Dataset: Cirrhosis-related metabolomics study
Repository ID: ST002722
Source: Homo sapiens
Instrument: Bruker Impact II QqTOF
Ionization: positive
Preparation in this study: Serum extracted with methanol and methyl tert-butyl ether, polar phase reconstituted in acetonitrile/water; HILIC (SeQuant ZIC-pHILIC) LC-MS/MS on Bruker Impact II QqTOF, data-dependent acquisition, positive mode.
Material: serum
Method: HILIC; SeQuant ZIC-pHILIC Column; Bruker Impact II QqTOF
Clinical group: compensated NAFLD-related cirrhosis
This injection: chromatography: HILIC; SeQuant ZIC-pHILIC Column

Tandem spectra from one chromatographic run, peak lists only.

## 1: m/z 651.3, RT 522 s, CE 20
152.1 88
376.2 55
447.2 54
651.3 100

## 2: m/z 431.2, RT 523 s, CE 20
104.1 100
105.1 5
314.3 5

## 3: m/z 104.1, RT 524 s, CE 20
104.1 100

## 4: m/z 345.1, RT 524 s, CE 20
141.0 4
152.1 100
153.1 8

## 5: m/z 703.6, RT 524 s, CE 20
184.1 100
185.1 5
701.6 8
703.6 50

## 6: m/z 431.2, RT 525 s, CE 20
104.1 100
105.1 4
314.3 5

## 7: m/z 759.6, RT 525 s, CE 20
184.1 100
185.1 6
759.6 53

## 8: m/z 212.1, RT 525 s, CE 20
72.1 17
90.1 25
123.0 26
212.1 100

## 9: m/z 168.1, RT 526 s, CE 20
69.0 7
103.1 29
120.1 100
121.1 13
168.1 12

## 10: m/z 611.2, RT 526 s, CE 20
152.1 100
284.1 86

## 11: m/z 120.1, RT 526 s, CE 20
103.1 53
118.1 100
120.1 58

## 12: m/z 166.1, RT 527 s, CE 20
93.1 4
103.1 29
120.1 100
121.1 10

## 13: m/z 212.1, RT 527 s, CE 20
72.1 22
90.1 21
123.0 25
168.1 6
212.1 100

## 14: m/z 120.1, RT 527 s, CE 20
91.1 36
103.1 96
105.0 25
118.1 100
120.1 83

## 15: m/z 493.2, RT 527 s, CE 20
104.1 40
120.1 28
152.1 12
166.1 100
167.1 13
184.1 50
478.3 6

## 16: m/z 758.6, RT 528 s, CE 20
184.1 76
185.1 4
756.6 4
758.6 100

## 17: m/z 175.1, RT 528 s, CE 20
84.0 100
130.1 17

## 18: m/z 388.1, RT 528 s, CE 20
152.1 100
153.1 5
328.1 6

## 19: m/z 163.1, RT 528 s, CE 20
79.1 3
93.1 4
103.1 29
107.1 3
120.1 100

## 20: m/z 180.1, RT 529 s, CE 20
127.0 100

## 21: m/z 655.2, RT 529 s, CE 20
152.1 100
328.1 31

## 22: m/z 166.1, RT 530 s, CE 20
79.1 3
93.1 4
103.1 24
120.1 100
121.1 8

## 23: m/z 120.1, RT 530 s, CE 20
77.0 19
91.1 31
93.1 12
95.1 15
102.1 7
103.1 69
105.0 29
118.1 25
120.1 100

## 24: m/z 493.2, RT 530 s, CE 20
104.1 10
120.1 23
152.1 10
166.1 100
167.1 9
184.1 12
493.2 3

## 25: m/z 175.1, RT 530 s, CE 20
84.0 100
112.0 10
130.1 26

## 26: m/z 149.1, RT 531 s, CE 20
103.1 47
110.1 100

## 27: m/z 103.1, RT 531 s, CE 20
103.1 100

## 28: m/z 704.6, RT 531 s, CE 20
184.1 100
185.1 8
702.6 5
704.6 23

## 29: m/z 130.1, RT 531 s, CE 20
103.1 100

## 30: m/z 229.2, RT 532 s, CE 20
70.1 55
142.1 61
229.2 100

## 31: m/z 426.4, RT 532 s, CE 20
85.0 100
155.0 37
313.3 68
393.2 61
424.4 65
426.4 98

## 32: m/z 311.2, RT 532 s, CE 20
311.2 100

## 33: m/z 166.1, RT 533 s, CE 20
103.1 19
120.1 100
121.1 8

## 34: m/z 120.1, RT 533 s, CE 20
65.0 2
77.0 17
91.1 21
93.1 9
95.1 7
103.1 78
104.1 7
105.0 24
118.1 4
118.1 4
120.1 100

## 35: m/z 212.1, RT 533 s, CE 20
72.1 20
88.1 7
90.1 21
123.0 22
168.1 10
212.1 100

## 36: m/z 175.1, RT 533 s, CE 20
84.0 100
85.1 8
112.0 13
130.1 21

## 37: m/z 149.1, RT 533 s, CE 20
77.0 24
79.1 41
103.1 100
107.1 35
110.1 44

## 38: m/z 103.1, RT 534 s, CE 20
77.0 43
95.1 33
103.1 100

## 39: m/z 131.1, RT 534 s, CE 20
103.1 100
105.0 35

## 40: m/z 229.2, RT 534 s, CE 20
70.1 45
142.1 38
229.2 100

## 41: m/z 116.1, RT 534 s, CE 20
70.1 100
71.1 7
116.1 11

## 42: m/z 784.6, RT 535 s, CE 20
184.1 100
185.1 6
782.6 42
784.6 48

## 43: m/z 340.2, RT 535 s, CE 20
84.0 6
120.1 92
121.1 7
130.1 7
131.1 4
149.1 5
158.1 18
166.1 100
167.1 11
175.1 24

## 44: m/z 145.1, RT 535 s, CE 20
82.1 79
100.1 100

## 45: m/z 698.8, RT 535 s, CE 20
184.1 100

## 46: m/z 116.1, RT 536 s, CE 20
70.1 100
71.1 5
116.1 10

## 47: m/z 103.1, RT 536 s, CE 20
77.0 47
95.1 24
103.1 100

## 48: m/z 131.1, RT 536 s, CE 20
86.1 14
103.1 100
105.0 19

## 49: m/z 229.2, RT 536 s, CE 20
70.1 64
116.1 100
142.1 26
229.2 75

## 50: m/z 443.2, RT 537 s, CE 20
116.1 100
117.1 5

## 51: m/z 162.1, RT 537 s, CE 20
79.1 4
93.1 4
103.1 24
120.1 100
162.1 6

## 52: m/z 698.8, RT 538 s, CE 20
184.1 100

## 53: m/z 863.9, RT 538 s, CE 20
120.1 18
166.1 100
177.1 17
698.8 28
699.3 20
781.3 18
781.8 20

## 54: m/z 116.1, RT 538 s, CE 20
70.1 100
71.1 4
116.1 12

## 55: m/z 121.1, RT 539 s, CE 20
77.0 21
91.1 33
93.1 15
95.1 14
102.1 6
103.1 100
104.1 10
105.0 35
118.1 4
121.1 12

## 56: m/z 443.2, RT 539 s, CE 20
70.1 3
116.1 100
117.1 5

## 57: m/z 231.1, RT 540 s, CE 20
70.1 28
116.1 100
117.1 5

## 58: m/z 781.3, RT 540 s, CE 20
116.1 22
166.1 10
184.1 100

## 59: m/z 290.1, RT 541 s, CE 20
70.1 14
116.1 100
117.1 6

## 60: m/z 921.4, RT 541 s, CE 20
116.1 35
921.4 100
